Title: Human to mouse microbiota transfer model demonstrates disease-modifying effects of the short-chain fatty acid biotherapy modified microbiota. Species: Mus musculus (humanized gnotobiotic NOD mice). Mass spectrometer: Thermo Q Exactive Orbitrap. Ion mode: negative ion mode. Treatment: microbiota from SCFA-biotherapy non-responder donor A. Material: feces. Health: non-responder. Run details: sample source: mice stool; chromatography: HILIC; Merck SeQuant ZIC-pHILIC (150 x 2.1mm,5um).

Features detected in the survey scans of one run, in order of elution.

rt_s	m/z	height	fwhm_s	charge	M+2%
349	284.126	6.4e5	73	-	-
350	141.056	2.8e5	40	-	-
350	343.151	2.4e5	6	-	-
351	327.107	4.0e5	36	-	-
352	243.124	1.5e6	50	-	-
352	265.092	1.2e6	42	-	-
352	164.035	2.5e5	55	-	-
352	488.345	2.3e5	10	-	-
353	231.135	8.4e5	58	-	-
353	153.019	3.8e5	63	-	-
353	150.056	3.0e5	19	-	-
353	314.068	3.0e5	16	-	-
354	144.975	1.1e6	128	-	-
354	385.113	3.4e5	31	-	-
354	101.024	3.0e5	82	-	-
354	383.098	2.5e5	54	-	-
354	299.113	2.4e5	19	-	-
355	265.036	3.0e5	13	-	-
355	472.351	2.8e5	16	-	-
355	138.020	2.4e5	104	-	-
356	343.103	1.2e6	88	-	-
356	198.077	8.3e5	72	-	-
356	103.040	5.6e5	50	-	-
356	212.056	3.4e5	82	-	-
357	340.104	3.8e5	51	-	-
357	338.089	3.3e5	27	-	-
358	102.064	3.4e5	45	-	-
358	116.050	3.0e5	29	-	-
358	233.046	2.8e5	44	-	-
358	284.078	2.7e5	28	-	-
358	361.161	2.5e5	15	-	-
358	206.082	2.5e5	19	-	-
358	313.142	2.5e5	7	-	-
358	185.082	2.3e5	25	-	-
359	112.986	2.2e6	55	-	-
359	191.056	2.7e5	21	-	-
359	189.077	5.9e5	55	-	-
359	323.124	2.8e5	21	-	-
359	176.038	2.8e5	33	-	-
360	296.086	2.8e5	20	-	-
361	255.066	1.3e6	64	-	-
361	289.093	3.1e5	50	-	-
362	258.085	6.4e5	43	-	-
362	123.045	4.5e5	80	-	-
362	381.191	2.9e5	26	-	-
362	244.128	2.8e5	28	-	-
362	130.087	2.5e5	87	-	-
362	320.134	2.5e5	21	-	-
362	238.044	2.4e5	35	-	-
363	144.045	4.8e5	41	-	-
363	269.015	3.5e5	18	-	-
365	143.071	2.6e5	20	-	-
365	344.109	2.5e5	26	-	-
366	291.049	6.3e5	104	-	-
366	193.017	4.0e5	19	-	-
366	315.051	3.3e5	69	-	-
366	250.157	2.5e5	8	-	-
367	137.061	4.4e5	57	-	-
367	228.060	3.1e5	69	-	-
367	305.043	2.4e5	50	-	-
368	188.093	3.5e5	82	-	-
368	206.046	2.5e5	37	-	-
369	254.054	4.4e5	61	-	-
375	269.115	2.4e5	6	-	-
378	87.045	9.4e5	20	-	-
380	94.980	1.4e6	9	-	-
380	269.097	2.5e5	5	-	-
383	100.985	2.4e6	135	-	-
387	94.980	1.4e6	33	-	-
398	106.041	1.3e6	4	-	-
401	353.049	6.0e5	101	-	-
405	282.640	7.8e5	33	-	-
406	106.041	1.1e6	4	-	-
408	108.996	5.2e5	74	-	-
408	184.968	4.1e5	68	-	-
409	166.957	3.4e5	73	-	-
410	145.051	1.1e6	4	-	-
410	171.067	7.5e5	4	-	-
410	159.067	6.7e5	6	-	-
410	109.041	5.6e5	4	-	-
410	131.036	4.9e5	3	-	-
410	188.939	4.3e5	53	-	-
410	173.082	3.7e5	4	-	-
412	122.967	4.9e5	80	-	-
417	106.041	2.4e6	4	-	-
426	87.045	1.5e6	61	-	-
426	107.036	9.3e5	8	-	-
426	109.041	7.8e5	6	-	-
426	132.057	5.3e5	4	-	-
426	99.020	2.8e5	6	-	-
430	94.980	1.5e6	17	-	-
430	135.971	9.5e5	53	-	-
435	256.236	8.7e5	89	-	-
437	145.051	1.4e6	5	-	-
437	120.057	1.0e6	5	-	-
437	163.062	9.8e5	4	-	-
437	132.057	9.7e5	5	-	-
437	133.052	8.1e5	6	-	-
437	147.067	7.2e5	6	-	-
437	159.067	5.4e5	5	-	-
437	123.056	5.1e5	8	-	-
437	173.082	4.2e5	8	-	-
437	199.072	2.8e5	38	-	-
438	313.108	3.4e5	37	-	-
438	284.268	2.8e5	27	-	-
440	283.114	3.3e5	12	-	-
442	113.035	4.5e5	60	-	-
442	283.120	2.4e5	9	-	-
443	94.980	1.7e6	12	-	-
443	107.036	1.1e6	5	-	-
443	109.041	1.0e6	5	-	-
443	143.108	8.3e5	33	-	-
443	91.030	5.7e5	8	-	-
443	150.067	4.6e5	7	-	-
443	136.052	4.0e5	6	-	-
443	131.036	3.5e5	9	-	-
445	316.636	4.2e5	13	-	-
445	283.179	2.7e5	5	-	-
446	455.102	5.2e5	12	-	-
446	221.155	3.7e5	33	-	-
447	281.130	1.9e6	19	-	-
447	227.202	1.6e6	55	1	-
447	157.123	4.2e5	39	-	-
447	203.129	4.0e5	10	-	-
447	285.147	3.7e5	11	-	-
448	283.264	1.4e6	56	-	-
448	255.066	5.8e5	16	-	-
448	112.985	5.4e5	27	-	-
448	283.096	3.5e5	9	-	-
448	239.140	3.3e5	31	-	-
448	150.989	3.3e5	58	-	-
448	177.092	2.7e5	33	-	-
448	515.122	4.3e5	18	-	-
450	281.632	8.8e5	20	-	-
451	499.306	2.0e6	13	1	-
451	284.647	1.2e6	18	-	-
451	323.626	7.1e5	16	-	-
451	911.499	6.6e5	8	-	-
451	234.611	6.3e5	13	-	-
451	324.131	5.0e5	5	-	-
451	129.092	5.0e5	9	-	-
451	594.779	4.4e5	8	-	-
452	273.171	2.0e6	5	-	-
452	235.118	1.8e6	6	-	-
452	116.934	1.8e6	11	-	-
452	941.512	1.8e6	16	1	-
452	306.124	1.4e6	6	-	-
452	298.132	1.2e6	11	-	-
452	327.218	1.0e6	5	-	-
452	375.144	8.0e5	5	-	-
452	409.190	8.0e5	6	-	-
452	341.197	7.2e5	5	-	-
452	391.179	7.2e5	4	-	-
452	307.083	6.7e5	4	-	-
452	450.201	6.4e5	4	-	-
452	486.223	5.5e5	5	-	-
452	263.130	5.2e5	7	-	-
452	446.156	5.1e5	5	-	-
452	574.277	4.4e5	5	-	-
452	152.072	4.0e5	9	-	-
453	255.018	1.5e6	5	-	-
453	316.136	1.1e6	11	-	-
453	289.630	7.6e5	6	-	-
453	327.181	7.3e5	7	-	-
453	127.076	6.9e5	5	-	-
453	115.076	6.5e5	7	-	-
453	619.297	6.3e5	7	-	-
453	407.207	5.6e5	6	-	-
453	300.140	5.6e5	5	-	-
453	130.931	4.4e5	10	-	-
454	123.902	1.9e6	6	-	-
454	125.900	1.4e6	6	-	-
454	478.751	1.0e6	5	-	-
454	465.322	7.3e5	6	-	-
454	221.082	6.7e5	11	-	-
454	299.129	6.6e5	7	-	-
454	347.078	5.5e5	5	-	-
455	675.805	1.1e6	5	-	-
456	456.738	2.0e6	9	-	-
456	573.273	2.0e6	14	-	-
457	194.046	2.1e6	9	-	-
457	337.039	2.0e6	4	-	-
457	109.029	1.9e6	5	-	-
457	518.320	1.4e6	7	-	-
457	154.087	1.3e6	7	-	-
457	204.033	2.7e6	8	-	-
457	141.019	2.5e6	9	-	-
457	167.035	2.5e6	7	-	-
457	383.098	2.1e6	8	-	-
457	157.051	2.0e6	7	-	-
457	309.062	1.9e6	9	-	-
457	155.035	1.8e6	11	-	-
457	183.066	1.8e6	9	-	-
457	362.124	1.7e6	4	-	-
457	244.615	1.7e6	9	-	-
457	389.164	1.6e6	7	-	-
457	235.099	1.5e6	9	-	-
458	171.103	2.7e6	13	-	-
458	350.124	2.6e6	6	-	-
458	210.041	2.6e6	9	-	-
